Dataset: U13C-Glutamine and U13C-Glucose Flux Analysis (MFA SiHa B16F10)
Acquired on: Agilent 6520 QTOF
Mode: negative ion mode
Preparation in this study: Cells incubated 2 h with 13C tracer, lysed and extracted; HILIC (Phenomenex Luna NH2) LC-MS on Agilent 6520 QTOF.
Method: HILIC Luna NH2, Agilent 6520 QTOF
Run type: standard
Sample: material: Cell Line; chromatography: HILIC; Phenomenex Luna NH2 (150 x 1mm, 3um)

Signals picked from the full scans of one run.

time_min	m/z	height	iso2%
16.48	287.953	2.7e3	-
16.50	259.022	2.2e4	-
16.52	367.006	2.7e3	-
16.53	444.910	3.0e3	-
16.53	444.978	2.1e3	-
16.53	340.935	2.0e3	-
16.57	336.998	3.5e3	-
16.58	340.931	2.2e3	-
16.60	492.955	2.1e3	-
16.62	414.977	4.2e3	-
16.63	165.020	3.1e3	-
16.67	337.898	2.3e3	-
16.68	121.029	3.1e3	-
16.73	346.056	6.4e3	-
16.75	436.969	2.8e3	-
16.77	293.891	2.1e3	-
16.77	156.948	2.0e3	-
16.80	112.938	2.8e3	-
16.82	286.912	4.5e3	-
16.82	240.870	3.4e3	-
16.82	238.870	2.2e3	-
16.82	264.007	1.9e3	-
16.83	318.851	2.5e3	-
16.83	237.871	2.0e3	-
16.87	263.005	1.0e4	-
16.92	233.924	2.4e3	-
16.92	293.893	1.9e3	-
16.97	397.865	3.2e3	-
16.98	398.863	2.6e3	-
16.98	412.824	2.1e3	-
17.00	232.924	1.6e4	-
17.00	208.935	3.6e3	-
17.00	456.829	3.0e3	-
17.00	306.077	2.8e3	-
17.00	335.901	2.8e3	-
17.02	474.842	7.4e3	-
17.02	310.902	3.6e3	-
17.03	534.808	3.6e3	-
17.03	370.868	3.2e3	-
17.05	210.932	1.9e3	-
17.07	292.891	7.8e3	-
17.07	294.888	2.0e3	-
17.07	473.845	1.9e3	-
17.08	396.865	1.0e4	-
17.10	476.840	2.5e3	-
17.12	395.868	2.8e3	-
17.12	414.874	2.8e3	-
17.12	156.947	2.1e3	-
17.13	312.893	2.7e3	-
17.15	234.918	3.9e3	-
17.15	116.960	3.4e3	-
17.25	428.836	2.9e3	-
17.35	270.888	4.1e3	-
17.35	310.991	2.4e3	-
17.37	274.881	9.3e3	-
17.37	351.860	4.1e3	-
17.38	117.929	5.2e3	-
17.38	118.929	2.0e3	-
17.40	159.892	6.3e3	-
17.40	294.832	5.9e3	-
17.40	216.854	5.3e3	-
17.42	350.860	1.4e4	-
17.42	376.857	2.3e3	34
17.42	114.934	2.2e3	-
17.42	134.894	1.9e3	-
17.43	194.906	2.1e5	-
17.43	272.883	6.8e4	-
17.43	116.929	3.9e4	-
17.45	138.915	1.9e3	-
17.48	176.895	3.1e4	9
17.48	196.905	1.7e4	-
17.48	273.883	1.5e4	-
17.48	192.911	1.1e4	-
17.50	362.050	3.1e4	3
17.50	384.032	2.8e3	-
17.52	195.906	3.5e4	-
17.53	174.900	2.5e3	-
17.80	263.005	4.4e3	-
17.83	352.858	4.0e3	26
17.85	293.889	1.8e3	-
17.90	234.921	2.1e3	-
17.93	116.961	3.6e3	-
17.93	416.269	1.9e3	-
17.95	275.017	1.5e4	4
18.05	173.007	2.4e4	-
18.05	129.019	7.2e3	-
18.05	275.103	1.9e3	-
18.07	371.974	2.9e3	-
18.08	191.020	1.8e5	-
18.08	294.993	2.1e4	14
18.08	117.019	6.9e3	-
18.12	372.970	1.1e4	-
18.12	111.009	6.4e3	-
18.12	293.997	5.7e3	-
18.13	742.067	2.8e4	8
18.13	764.048	4.1e3	9
18.15	620.019	9.0e3	7
18.15	154.995	6.5e3	-
18.15	309.506	6.2e3	-
18.15	193.026	4.4e3	-
18.15	147.029	3.6e3	-
18.15	450.948	1.9e3	-
18.20	447.275	2.4e3	-
18.20	373.972	2.3e3	-
18.28	193.031	2.3e3	-
18.37	288.958	5.8e3	-
18.38	522.892	1.8e3	-
18.42	184.985	3.2e4	3
18.42	366.936	8.7e3	-
18.42	304.919	3.6e3	-
18.42	195.032	2.4e3	-
18.42	265.148	2.3e3	-
18.43	226.942	1.2e4	-
18.43	340.940	6.8e3	11
18.43	418.917	4.9e3	-
18.43	444.915	4.3e3	-
18.43	365.940	2.2e3	-
18.45	206.968	3.5e3	-
18.50	436.962	2.4e3	-
18.55	436.968	2.7e3	-
18.60	350.861	4.7e3	-
18.60	208.934	2.5e3	-
18.63	286.911	3.0e3	-
18.63	340.945	2.8e3	-
18.65	273.883	4.5e3	-
18.68	338.896	3.3e3	-
18.68	156.946	3.2e3	-
18.72	294.889	2.5e3	-
18.80	436.968	1.9e3	-
18.87	400.906	5.8e3	16
18.87	156.942	5.3e3	-
18.87	478.881	2.6e3	-
18.88	322.930	1.2e4	10
18.88	78.960	4.2e3	-
18.88	503.999	2.9e3	-
18.90	244.952	1.0e4	8
18.90	148.964	4.2e3	-
18.90	448.002	2.9e3	-
18.93	166.975	9.5e3	-
18.95	426.022	3.6e4	3
19.08	233.924	2.9e3	-
19.43	830.098	3.6e3	-
19.43	414.548	3.5e3	-
19.45	808.118	2.4e4	-
19.45	404.556	5.3e3	-
19.47	263.005	9.8e3	-
19.48	403.556	4.1e4	-
19.48	413.859	2.1e3	-
19.50	810.120	2.9e3	-
19.53	433.540	2.9e3	-
19.53	416.269	2.0e3	-
19.57	338.988	7.3e3	-
19.57	134.047	1.9e3	-
19.58	388.052	2.1e3	-
19.62	306.076	2.4e3	-
19.65	387.550	5.9e3	-
19.67	776.106	3.4e3	-
19.68	552.821	2.9e3	-
19.72	449.290	3.0e3	-
19.75	442.016	5.1e3	-
19.85	371.538	5.1e3	-
19.85	744.083	3.3e3	-
19.88	436.970	2.9e3	-
19.93	311.900	1.9e3	-
19.97	195.033	2.3e3	-
20.00	176.046	1.9e3	-
20.03	294.889	3.7e3	-
20.05	306.078	2.1e3	-
20.07	257.925	2.1e3	-
20.08	413.876	2.3e3	-
20.10	413.825	2.1e3	-
20.15	208.935	2.4e3	-
20.15	312.899	2.1e3	-
20.22	214.916	1.8e3	-
20.37	505.987	1.2e4	-
20.37	426.021	4.4e3	-
20.43	527.963	2.8e3	-
20.43	413.854	2.6e3	-
20.47	372.866	1.9e3	-
20.48	705.992	2.8e3	-
20.52	433.294	3.4e3	-
20.58	257.926	2.3e3	-
20.65	257.923	2.1e3	-
20.67	312.900	2.1e3	-
20.67	192.910	1.9e3	-
20.72	306.076	2.4e3	-
20.72	596.811	1.9e3	-
20.77	195.031	2.1e3	-
20.87	955.972	3.7e4	33
20.87	255.234	2.3e3	-
20.87	120.039	1.8e3	-
20.95	312.900	2.4e3	-
20.97	259.919	1.8e3	-
20.98	174.059	2.2e3	-
21.03	371.868	2.3e3	-
21.05	257.924	2.6e3	-
21.05	372.864	2.1e3	-
21.13	543.956	2.1e3	-
21.15	521.982	8.7e3	-
21.17	442.016	3.4e3	-
21.35	176.900	3.4e3	-
21.37	413.863	3.3e3	-
21.53	560.806	1.9e3	-
21.55	596.814	2.5e3	-
21.57	214.914	2.0e3	-
21.67	350.865	2.5e3	-
21.71	596.819	2.9e3	-
21.78	176.901	3.8e3	-
21.78	350.863	2.6e3	-
21.98	306.077	1.9e3	-
22.00	372.866	2.1e3	-
22.03	176.925	1.9e3	-
22.08	413.862	3.3e3	-
22.08	311.902	2.2e3	-
22.30	433.294	2.2e3	-
22.56	174.059	1.9e3	-
22.65	176.896	2.9e3	-
22.65	176.046	2.5e3	-
22.71	595.799	1.8e3	-
22.81	595.798	1.8e3	-
22.83	413.866	3.4e3	-
23.08	214.915	2.3e3	-
23.10	257.925	3.7e3	-
23.13	621.824	1.9e3	-
23.15	176.925	1.8e3	-
23.25	658.791	2.3e3	-
23.33	683.789	1.9e3	-
23.36	413.862	3.6e3	-
23.36	195.910	2.1e3	-
23.38	682.790	3.5e3	-
23.38	273.884	1.8e3	-
23.40	138.936	2.0e3	-
23.43	176.919	1.9e3	-
23.51	579.816	5.7e3	-
23.53	640.782	1.9e3	-
23.55	517.852	6.7e3	-
23.55	520.847	4.0e3	-
23.63	639.783	2.5e3	-
23.65	196.908	2.3e3	-
23.68	413.859	3.2e3	-
23.68	502.838	2.4e3	19
23.70	637.786	2.3e3	-
23.71	519.849	5.9e3	-
23.71	260.920	2.1e3	-
23.73	441.872	3.6e3	-
23.73	350.862	2.1e3	-
23.76	681.792	2.2e3	-
23.78	440.872	9.7e3	-
23.78	358.881	2.0e3	-
23.80	577.819	5.7e3	-
23.81	399.863	2.8e3	-
23.83	176.896	2.5e3	-
23.88	518.849	1.3e4	-
23.88	578.816	1.3e4	-
23.88	553.818	2.3e3	-
23.90	442.870	2.6e3	-
23.95	196.905	2.8e3	-
23.96	700.798	2.6e3	-
23.96	759.769	1.8e3	-
23.98	622.823	2.9e3	-
24.01	116.930	1.9e3	-
24.03	760.767	3.0e3	-
24.05	439.876	4.9e3	-
24.10	595.800	1.9e3	-
24.11	656.793	5.3e3	-
24.11	596.816	3.3e3	-
24.13	501.839	3.3e3	-
24.20	195.907	2.3e3	-
24.23	499.843	3.8e3	-
24.28	312.899	2.9e3	-
24.33	258.921	1.4e4	-
24.43	413.864	3.8e3	-
24.48	257.925	3.9e3	-
24.51	196.908	2.4e3	-
24.53	380.905	3.4e3	-
24.61	174.059	1.9e3	-
24.70	458.830	4.4e3	-
24.70	657.792	2.8e3	-
24.70	655.794	2.4e3	-
24.71	260.920	2.4e3	-
24.75	339.897	2.6e3	-
24.75	254.907	2.1e3	-
24.76	176.897	2.1e3	-
24.81	196.905	2.2e3	-
24.83	176.927	1.9e3	-
24.93	399.864	3.2e3	-
24.93	176.895	1.8e3	-
25.05	595.795	2.0e3	-
25.08	477.840	3.3e3	-
25.10	500.839	7.3e3	-
25.18	195.909	2.2e3	-
25.21	413.862	4.1e3	-
25.33	116.962	3.1e3	-
25.35	397.865	1.6e4	-
25.36	372.866	2.7e3	-
25.38	196.906	2.7e3	-
25.43	116.929	1.9e3	-
25.46	638.783	4.5e3	-
25.48	560.807	2.6e3	-
25.50	395.869	1.3e4	-
25.50	535.809	6.9e3	-
25.50	580.814	4.3e3	-
25.51	595.801	1.9e3	-
25.55	186.974	2.7e3	-
25.55	339.896	2.2e3	-
25.58	176.930	2.0e3	-
25.70	413.860	4.0e3	-
25.73	176.896	2.0e3	-
25.75	372.867	2.6e3	-
25.83	595.791	2.3e3	-
25.83	254.907	2.2e3	-
25.86	414.874	1.4e4	-
25.88	734.770	2.1e3	-
25.93	595.799	2.0e3	-
25.98	537.807	2.1e3	-
26.00	552.819	5.6e3	-
26.01	195.907	2.2e3	-
26.01	640.783	1.9e3	-
26.05	553.819	2.4e3	-
26.06	354.857	2.4e3	-
26.08	176.896	2.4e3	-
26.11	194.909	1.2e4	-
26.11	412.825	1.0e4	-
26.13	475.842	1.5e4	-
26.16	473.846	1.0e4	-
26.21	536.807	5.9e3	-
26.23	416.873	3.5e3	-
26.23	595.797	2.1e3	-
26.25	398.863	1.2e4	-
26.25	551.817	1.9e3	-
26.25	138.936	1.9e3	-
26.31	456.832	1.4e4	-
26.31	415.875	4.5e3	-
26.31	233.045	1.9e3	-
26.35	534.809	1.7e4	-
26.35	554.817	2.3e3	-
26.36	339.897	2.6e3	-
26.36	260.920	2.1e3	-
26.40	612.786	2.8e3	-
26.40	275.881	2.0e3	-
26.41	533.812	4.4e3	-
26.45	196.906	3.1e3	-
26.45	595.793	2.1e3	-
26.46	474.842	4.1e4	-
26.46	195.908	2.1e3	-
26.48	476.840	1.1e4	-
26.50	136.937	2.0e4	-
26.50	338.897	1.3e4	-
26.50	455.835	4.1e3	-
26.50	734.770	1.9e3	-
26.50	176.930	1.8e3	-
26.51	457.832	5.7e3	-
26.53	396.865	5.4e4	-
26.53	594.776	4.4e3	-
26.55	336.899	7.3e4	-
26.56	259.922	3.3e3	-
26.61	337.899	1.8e4	-
26.65	318.888	5.0e3	-
26.70	335.902	1.7e4	-
26.71	174.956	1.1e4	-
26.71	274.881	8.1e3	-
26.75	430.835	5.4e3	-
26.76	356.995	2.0e3	-
26.78	490.802	3.6e3	-
26.78	353.858	3.1e3	-
26.78	137.937	2.5e3	-
26.83	352.859	1.2e4	-
26.83	311.902	4.2e3	-
26.83	475.300	2.1e3	-
26.85	173.958	1.4e4	-
26.85	370.869	1.3e4	23
26.85	432.263	1.9e3	-
26.86	292.892	4.0e4	-
26.86	155.947	9.7e3	-
26.86	312.900	3.3e3	-
26.86	354.857	3.0e3	-
26.88	172.958	1.2e5	-
26.88	293.892	8.8e3	-
26.88	294.890	7.1e3	-
26.88	432.834	2.0e3	-
26.90	154.948	8.0e4	-
26.90	310.902	1.6e4	-
26.90	234.922	5.7e3	-
26.91	232.925	3.8e4	-
26.91	156.946	7.1e3	-
26.91	214.915	3.3e3	-
26.93	233.925	6.2e3	-
26.98	285.048	2.0e3	-
27.03	473.289	2.0e3	-
27.05	416.269	3.7e3	-
27.06	293.176	2.2e3	-
27.08	699.388	2.4e3	-
27.10	607.380	2.6e3	-
27.10	643.365	2.3e3	-
27.11	312.986	2.3e3	-
27.13	330.993	1.9e3	-
27.16	235.182	1.4e4	-
27.16	253.021	2.5e3	-
27.18	236.176	3.4e3	-
27.18	461.291	2.7e3	-
